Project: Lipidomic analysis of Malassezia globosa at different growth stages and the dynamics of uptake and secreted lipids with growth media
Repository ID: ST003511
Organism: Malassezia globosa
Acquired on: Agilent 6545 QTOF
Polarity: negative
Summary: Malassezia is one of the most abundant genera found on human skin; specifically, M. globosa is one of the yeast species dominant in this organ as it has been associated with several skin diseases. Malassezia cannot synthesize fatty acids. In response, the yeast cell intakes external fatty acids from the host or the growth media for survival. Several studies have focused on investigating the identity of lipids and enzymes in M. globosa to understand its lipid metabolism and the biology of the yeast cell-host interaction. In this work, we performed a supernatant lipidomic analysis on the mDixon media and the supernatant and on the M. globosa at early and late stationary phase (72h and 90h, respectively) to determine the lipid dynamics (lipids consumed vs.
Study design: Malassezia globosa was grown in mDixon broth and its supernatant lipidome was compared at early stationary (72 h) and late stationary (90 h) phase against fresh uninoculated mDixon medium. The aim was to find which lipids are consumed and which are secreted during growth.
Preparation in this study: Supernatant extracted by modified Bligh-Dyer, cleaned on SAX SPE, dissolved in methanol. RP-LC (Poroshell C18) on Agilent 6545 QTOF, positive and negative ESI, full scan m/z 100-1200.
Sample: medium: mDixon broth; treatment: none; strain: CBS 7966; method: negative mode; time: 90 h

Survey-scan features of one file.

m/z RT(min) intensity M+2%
116.928 24.33 1.6e3 -
559.313 24.33 1.2e3 -
257.937 24.33 1.0e3 -
399.293 24.34 1.5e3 -
142.925 24.34 1.2e3 -
500.309 24.35 8.6e2 -
428.307 24.35 1.4e3 -
756.628 24.35 1.2e3 -
175.874 24.35 8.4e2 -
1053.888 24.36 1.8e3 44
236.106 24.36 1.2e3 -
167.837 24.36 9.4e2 -
472.380 24.36 8.7e2 -
721.454 24.36 8.6e2 -
473.366 24.36 8.4e2 -
503.321 24.36 1.2e3 -
1981.465 24.36 1.0e3 -
501.307 24.36 9.5e2 -
486.367 24.36 8.7e2 -
1988.464 24.36 8.5e2 -
516.326 24.37 1.1e3 -
445.086 24.37 1.1e3 -
573.310 24.37 8.6e2 -
218.928 24.37 1.1e3 -
335.013 24.37 9.7e2 -
1093.941 24.38 1.0e3 -
462.329 24.38 8.6e2 -
485.334 24.38 8.6e2 -
103.057 24.40 1.1e3 -
160.008 24.40 8.5e2 -
203.016 24.40 1.5e3 -
1455.334 24.40 9.3e2 -
204.017 24.41 1.5e3 -
1119.955 24.41 1.4e3 -
202.019 24.41 1.3e3 -
405.099 24.41 1.1e3 -
230.051 24.41 1.0e3 -
246.065 24.41 9.6e2 -
189.056 24.41 8.5e2 -
317.107 24.41 1.7e3 -
